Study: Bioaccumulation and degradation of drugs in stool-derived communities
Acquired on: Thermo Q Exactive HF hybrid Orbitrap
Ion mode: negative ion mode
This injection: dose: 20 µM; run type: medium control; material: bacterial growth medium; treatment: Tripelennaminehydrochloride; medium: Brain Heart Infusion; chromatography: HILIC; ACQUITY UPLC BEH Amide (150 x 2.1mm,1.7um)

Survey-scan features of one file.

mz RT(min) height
215.082 2.25 3.8e5
279.099 2.25 3.4e5
193.090 2.25 1.8e5
247.039 2.25 1.6e5
427.185 2.26 1.3e6
200.067 2.26 1.1e6
328.094 2.26 8.2e5
221.024 2.26 6.9e5
238.041 2.26 6.7e5
299.101 2.26 6.2e5
370.154 2.26 6.0e5
429.182 2.26 5.7e5
231.098 2.26 5.5e5
488.262 2.26 5.2e5
170.056 2.26 5.2e5
373.177 2.26 4.9e5
362.185 2.26 4.9e5
290.104 2.26 4.7e5
228.037 2.26 4.6e5
221.033 2.26 4.5e5
159.845 2.26 4.3e5
152.002 2.26 4.1e5
239.044 2.26 3.9e5
425.193 2.26 3.4e5
483.246 2.26 2.8e5
212.056 2.26 2.5e5
217.083 2.26 2.2e5
364.183 2.26 2.0e5
146.045 2.26 1.8e5
479.264 2.26 1.7e5
226.048 2.26 1.7e5
279.075 2.26 1.7e5
225.088 2.26 1.3e5
286.141 2.26 1.4e6
369.178 2.26 1.4e6
205.839 2.26 1.3e6
259.816 2.26 1.2e6
252.057 2.26 1.2e6
245.114 2.26 9.9e5
207.836 2.26 9.5e5
247.049 2.26 8.7e5
366.180 2.26 6.7e5
300.156 2.26 6.1e5
527.192 2.26 5.6e5
334.177 2.26 5.2e5
167.001 2.26 5.0e5
423.180 2.26 4.8e5
320.102 2.26 4.2e5
330.167 2.26 4.2e5
316.151 2.26 4.1e5
257.114 2.26 4.0e5
449.181 2.26 3.6e5
132.867 2.26 3.4e5
247.076 2.26 3.3e5
164.873 2.26 2.9e5
462.246 2.26 2.9e5
498.222 2.26 2.7e5
386.157 2.26 2.5e5
495.205 2.26 2.4e5
245.078 2.26 2.2e5
443.287 2.26 2.2e5
197.857 2.26 1.9e5
328.151 2.26 1.9e5
299.016 2.26 1.7e5
373.188 2.26 1.4e5
200.092 2.26 1.4e5
215.067 2.27 6.1e5
466.231 2.27 4.2e5
129.055 2.27 3.8e5
239.059 2.27 2.1e5
94.994 2.27 1.5e5
95.807 2.28 3.8e5
457.163 2.28 3.7e5
253.094 2.28 3.3e5
415.202 2.28 3.1e5
144.066 2.28 2.8e5
95.809 2.28 2.7e5
180.066 2.28 2.0e5
222.088 2.28 1.9e5
105.018 2.28 1.7e5
406.117 2.28 1.2e6
238.004 2.28 1.1e6
445.128 2.28 1.0e6
184.072 2.28 8.2e5
316.140 2.28 8.1e5
279.012 2.28 7.5e5
120.927 2.28 5.9e5
379.162 2.28 5.2e5
316.020 2.28 3.8e5
116.050 2.28 3.6e5
208.114 2.28 3.5e5
240.001 2.28 3.5e5
196.072 2.28 3.1e5
249.088 2.28 2.8e5
236.104 2.28 2.7e5
164.663 2.28 2.7e5
163.482 2.28 2.6e5
204.080 2.28 1.6e5
422.241 2.28 1.3e5
467.191 2.29 1.1e6
210.077 2.29 5.2e5
165.068 2.29 5.2e5
490.079 2.29 4.6e5
241.038 2.29 4.5e5
574.041 2.29 2.8e5
405.927 2.29 2.7e5
292.075 2.29 2.6e5
62.008 2.29 2.1e5
310.002 2.29 1.9e5
88.003 2.29 1.5e5
72.008 2.29 1.4e5
407.924 2.29 1.4e5
71.761 2.29 1.3e5
417.226 2.30 1.1e6
499.917 2.30 6.6e5
454.967 2.30 6.3e5
551.320 2.30 4.1e5
303.167 2.30 3.0e5
342.178 2.30 2.8e5
238.131 2.30 2.6e5
551.153 2.30 2.2e5
62.009 2.30 2.0e5
667.841 2.30 2.0e5
501.916 2.30 1.8e5
543.190 2.30 1.5e5
573.850 2.30 1.3e5
291.146 2.31 1.4e6
397.246 2.31 8.5e5
431.230 2.31 6.9e5
242.078 2.31 5.6e5
583.879 2.31 4.0e5
288.084 2.31 3.7e5
257.162 2.31 3.2e5
300.135 2.31 2.6e5
538.928 2.31 2.4e5
211.062 2.31 2.4e5
288.851 2.31 1.9e5
384.155 2.31 1.4e5
215.086 2.31 1.4e5
585.878 2.31 1.3e5
363.179 2.31 8.9e5
197.066 2.31 6.2e5
383.241 2.31 5.1e5
214.919 2.31 3.8e5
410.170 2.31 3.3e5
337.152 2.31 3.1e5
153.032 2.31 2.3e5
245.093 2.31 1.8e5
494.274 2.31 1.4e5
464.805 2.32 1.2e6
291.099 2.32 1.0e6
548.767 2.32 7.5e5
247.112 2.32 6.6e5
381.972 2.32 5.9e5
298.010 2.32 5.8e5
425.205 2.32 5.4e5
409.184 2.32 4.9e5
466.803 2.32 4.7e5
632.729 2.32 3.8e5
465.933 2.32 3.6e5
549.895 2.32 2.9e5
370.815 2.32 2.7e5
716.690 2.32 2.3e5
345.086 2.32 1.5e5
261.124 2.33 1.5e6
299.138 2.33 1.2e6
170.057 2.33 3.4e5
176.092 2.33 2.1e5
439.220 2.33 2.1e5
282.156 2.33 1.9e5
634.727 2.33 1.9e5
131.084 2.33 1.8e5
279.084 2.33 1.5e5
151.060 2.33 1.4e6
243.062 2.33 5.8e5
200.067 2.33 5.6e5
429.218 2.33 4.5e5
224.115 2.33 3.5e5
468.148 2.33 2.8e5
454.776 2.33 1.6e5
540.736 2.33 1.5e5
211.082 2.33 1.4e5
538.738 2.33 1.4e5
318.158 2.34 1.1e6
196.947 2.34 2.4e5
372.812 2.34 1.7e5
310.151 2.35 1.0e6
311.102 2.35 8.8e5
332.165 2.35 5.1e5
287.173 2.35 4.6e5
364.163 2.35 3.7e5
498.204 2.35 1.3e5
293.151 2.35 7.3e5
333.178 2.35 4.9e5
237.099 2.35 3.0e5
395.063 2.35 1.6e5
546.293 2.35 1.6e5
357.214 2.36 6.6e5
185.045 2.36 5.3e5
210.125 2.36 3.9e5
228.137 2.36 2.6e5
389.194 2.36 1.9e5
232.119 2.36 1.7e5
134.053 2.36 1.6e5
260.071 2.36 1.6e5
629.331 2.36 1.4e5
428.251 2.36 1.3e5
229.083 2.37 6.5e5
360.131 2.37 5.8e5
364.188 2.37 4.6e5
480.257 2.37 4.1e5
362.176 2.37 3.9e5
267.986 2.37 3.9e5
194.012 2.37 2.8e5
180.899 2.37 2.7e5
263.117 2.37 2.5e5
279.099 2.37 2.1e5
229.049 2.37 2.1e5
123.056 2.37 1.9e5
94.980 2.37 1.9e5
218.103 2.37 1.8e5
136.076 2.37 1.8e5
385.246 2.37 1.7e5
359.979 2.37 1.5e5
171.077 2.37 1.5e5
239.078 2.37 1.4e5
275.010 2.37 1.4e5
113.024 2.38 1.3e6
527.247 2.38 1.1e6
265.989 2.38 1.1e6
266.088 2.38 9.7e5
71.013 2.38 8.0e5
256.059 2.38 7.9e5
143.034 2.38 7.7e5
254.067 2.38 7.1e5
210.088 2.38 6.9e5
336.170 2.38 6.0e5
201.088 2.38 5.4e5
361.107 2.38 5.3e5
406.105 2.38 5.0e5
348.160 2.38 4.5e5
284.071 2.38 4.5e5
360.099 2.38 4.4e5
448.231 2.38 4.3e5
401.241 2.38 4.0e5
61.987 2.38 4.0e5
172.061 2.38 4.0e5
377.193 2.38 3.8e5
491.194 2.38 3.7e5
272.125 2.38 3.6e5
334.178 2.38 3.5e5
275.089 2.38 3.5e5
537.305 2.38 2.8e5
356.139 2.38 2.5e5
242.052 2.38 2.5e5
389.182 2.38 2.5e5
274.022 2.38 2.4e5
454.267 2.38 2.4e5
399.189 2.38 2.4e5
240.099 2.38 2.3e5
231.098 2.38 2.2e5
94.994 2.38 2.1e5
286.141 2.38 2.1e5
317.021 2.38 2.0e5
424.122 2.38 1.9e5
352.164 2.38 1.8e5
355.163 2.38 1.7e5
338.167 2.38 1.6e5
461.241 2.38 1.6e5
492.257 2.38 1.5e5
289.141 2.38 1.5e5
390.152 2.38 1.4e5
182.996 2.38 1.4e5
346.162 2.38 1.4e5
415.257 2.38 1.4e5
140.985 2.38 1.3e5
296.099 2.38 9.7e5
189.040 2.38 5.9e5
545.283 2.38 5.8e5
366.046 2.38 5.8e5
350.172 2.38 4.4e5
354.126 2.38 3.8e5
220.082 2.38 3.6e5
313.114 2.38 3.3e5
395.167 2.38 3.0e5
371.230 2.38 3.0e5
501.305 2.38 2.7e5
427.256 2.38 2.6e5
149.045 2.38 2.4e5
235.072 2.38 2.3e5
311.108 2.38 2.2e5
74.024 2.38 2.0e5
174.077 2.38 1.9e5
211.072 2.38 1.8e5
615.315 2.38 1.8e5
429.272 2.38 1.6e5
484.278 2.38 1.5e5
243.146 2.38 1.5e5
459.199 2.38 1.4e5
245.096 2.38 1.4e5
427.176 2.39 1.5e6
174.040 2.39 1.0e6
279.135 2.39 8.2e5
188.056 2.39 8.0e5
551.284 2.39 7.5e5
356.183 2.39 6.3e5
201.124 2.39 5.7e5
241.094 2.39 5.6e5
364.128 2.39 4.9e5
399.164 2.39 4.6e5
819.427 2.39 4.3e5
387.150 2.39 4.1e5
283.069 2.39 3.8e5
453.235 2.39 2.7e5
324.193 2.39 2.6e5
440.252 2.39 1.5e5
159.029 2.39 1.3e5
393.200 2.40 6.1e5
367.155 2.40 3.1e5
298.177 2.40 2.9e5
147.066 2.40 2.0e5
102.055 2.40 1.6e5
246.088 2.40 1.6e5
634.329 2.40 1.5e5
264.055 2.40 1.3e5
190.928 2.40 6.8e5
146.938 2.40 5.2e5
534.297 2.40 3.8e5
514.325 2.40 2.1e5
119.029 2.40 1.6e5
272.137 2.40 1.5e5
400.170 2.41 1.5e6
502.325 2.41 1.0e6
226.131 2.41 6.1e5
157.061 2.41 3.7e5
137.986 2.41 2.2e5
525.305 2.41 1.7e5
253.119 2.41 1.6e5
573.362 2.42 1.1e6
310.078 2.42 8.9e5
431.288 2.42 3.6e5
335.183 2.42 3.6e5
633.326 2.42 3.6e5
417.199 2.42 3.4e5
329.133 2.42 2.2e5
100.003 2.42 1.7e5
71.544 2.42 1.5e5
71.545 2.42 1.4e5
219.044 2.43 7.6e5
728.346 2.43 7.1e5
202.072 2.43 5.1e5
349.173 2.43 2.5e5
374.087 2.43 2.0e5
232.083 2.43 2.0e5
368.120 2.43 2.0e5
399.108 2.43 1.9e5
337.126 2.43 1.6e5
251.117 2.43 1.4e5
146.045 2.43 9.2e5
387.225 2.43 8.8e5
98.024 2.43 4.4e5
241.083 2.43 3.8e5
370.136 2.43 3.5e5
185.093 2.43 2.4e5
112.962 2.43 2.3e5
326.109 2.43 2.3e5
126.055 2.43 2.0e5
484.277 2.43 1.8e5
216.098 2.43 1.3e5
293.974 2.44 9.3e5
68.995 2.44 8.0e5
355.162 2.44 7.9e5
448.231 2.44 7.6e5
301.141 2.44 7.1e5
343.199 2.44 4.6e5
397.020 2.44 4.2e5
351.060 2.44 4.0e5
516.250 2.44 3.7e5
201.051 2.44 3.7e5
369.178 2.44 3.4e5
274.120 2.44 3.2e5
201.088 2.44 3.2e5
371.230 2.44 2.9e5
237.099 2.44 2.8e5
367.105 2.44 2.8e5
471.283 2.44 2.6e5
274.093 2.44 2.6e5
275.089 2.44 2.3e5
273.109 2.44 2.1e5
243.099 2.44 2.1e5
157.025 2.44 1.9e5
283.945 2.44 1.8e5
492.257 2.44 1.6e5
469.230 2.44 1.6e5
284.045 2.44 1.6e5
836.432 2.44 1.6e5
240.099 2.44 1.6e5
413.241 2.44 1.5e5
272.125 2.44 1.5e5
401.241 2.44 1.5e5
